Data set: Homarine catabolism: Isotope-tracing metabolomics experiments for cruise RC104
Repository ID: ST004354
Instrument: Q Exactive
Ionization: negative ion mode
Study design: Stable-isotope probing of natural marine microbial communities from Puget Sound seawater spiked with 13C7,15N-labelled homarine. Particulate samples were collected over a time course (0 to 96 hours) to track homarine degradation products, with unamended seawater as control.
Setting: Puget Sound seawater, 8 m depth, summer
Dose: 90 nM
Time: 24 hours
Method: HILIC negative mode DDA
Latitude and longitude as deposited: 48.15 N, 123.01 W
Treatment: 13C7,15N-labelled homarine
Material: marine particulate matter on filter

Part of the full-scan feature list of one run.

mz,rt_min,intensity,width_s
221.1541,11.55,1.7e4,69
134.9596,11.57,3.0e4,16
321.0493,11.57,2.8e4,27
286.9119,11.57,2.3e4,17
179.9641,11.57,1.5e4,18
61.9903,11.57,1.4e4,62
237.0612,11.60,2.2e4,20
125.0036,11.60,1.8e4,23
263.9473,11.60,1.7e4,8
212.0255,11.60,1.6e4,43
212.0169,11.62,3.5e4,26
65.9973,11.62,1.8e4,35
197.9749,11.62,1.5e4,26
212.0941,11.65,8.4e4,22
61.0255,11.65,1.6e4,24
191.0553,11.67,7.2e4,16
195.0503,11.67,7.1e4,34
75.9933,11.67,2.5e4,27
377.0855,11.67,2.3e4,26
138.0315,11.67,2.1e4,12
280.1038,11.67,2.0e4,16
243.0177,11.67,1.6e4,18
267.0721,11.69,6.2e4,18
103.0388,11.69,1.4e4,15
132.9832,11.71,3.2e4,40
133.0315,11.71,2.7e4,83
287.1248,11.73,2.7e4,17
178.8145,11.73,2.0e4,51
331.1146,11.75,1.2e5,16
118.0035,11.75,1.7e4,47
207.0358,11.75,1.5e4,16
61.0007,11.77,1.1e5,11
164.9385,11.77,6.4e4,29
211.2794,11.77,4.4e4,27
99.9245,11.77,2.1e4,71
284.2675,11.77,1.6e4,55
61.1150,11.80,7.3e4,11
201.0188,11.80,3.1e4,21
94.9630,11.82,4.5e4,28
167.0429,11.82,4.5e4,15
127.0502,11.82,4.2e4,20
238.8885,11.82,2.1e4,17
228.9316,11.82,1.8e4,38
353.0966,11.82,1.6e4,15
146.0578,11.82,1.4e4,17
190.9180,11.85,6.6e4,44
212.1229,11.85,1.9e4,54
196.9351,11.85,1.8e4,14
61.1148,11.87,5.6e4,6
180.9573,11.87,4.9e4,40
101.0595,11.87,4.5e4,74
188.9536,11.87,3.7e4,35
173.0447,11.87,3.2e4,27
241.0115,11.87,2.2e4,17
175.0616,11.87,2.1e4,8
248.9730,11.87,1.4e4,15
225.0340,11.87,1.4e4,7
188.9386,11.89,2.2e4,42
96.9105,11.89,1.8e4,18
141.9654,11.89,1.5e4,31
101.9796,11.89,1.5e4,26
164.0456,11.89,1.5e4,27
328.8792,11.89,1.4e4,30
232.8956,11.89,1.4e4,10
138.0662,11.91,2.8e4,22
173.0825,11.91,2.1e4,12
104.0242,11.91,1.4e4,10
94.0034,11.91,1.4e4,7
68.0129,11.94,5.3e4,10
122.9664,11.94,5.0e4,43
162.9591,11.94,4.1e4,35
172.9163,11.94,2.3e4,21
150.9585,11.94,1.8e4,58
314.8810,11.94,1.8e4,31
98.0347,11.94,1.5e4,25
131.0451,11.96,9.1e4,7
93.0082,11.96,3.6e4,16
166.9565,11.96,2.7e4,44
139.0502,11.96,1.5e4,47
222.9144,11.98,9.8e4,42
214.9332,11.98,3.3e4,39
113.0344,11.98,2.4e4,36
119.0239,11.98,2.1e4,8
129.0546,11.98,1.9e4,58
252.8921,11.98,1.8e4,21
117.0909,11.98,1.7e4,17
105.0446,12.01,1.0e5,16
121.0508,12.01,8.2e4,16
148.0506,12.01,7.9e4,22
163.0617,12.01,7.2e4,11
122.0348,12.01,7.2e4,22
133.0509,12.01,6.6e4,11
157.0511,12.01,6.4e4,11
171.0668,12.01,6.3e4,15
159.0667,12.01,5.0e4,16
162.0663,12.01,4.6e4,10
175.0618,12.01,4.4e4,9
186.0777,12.01,4.3e4,14
177.0774,12.01,4.0e4,11
121.0396,12.01,3.9e4,13
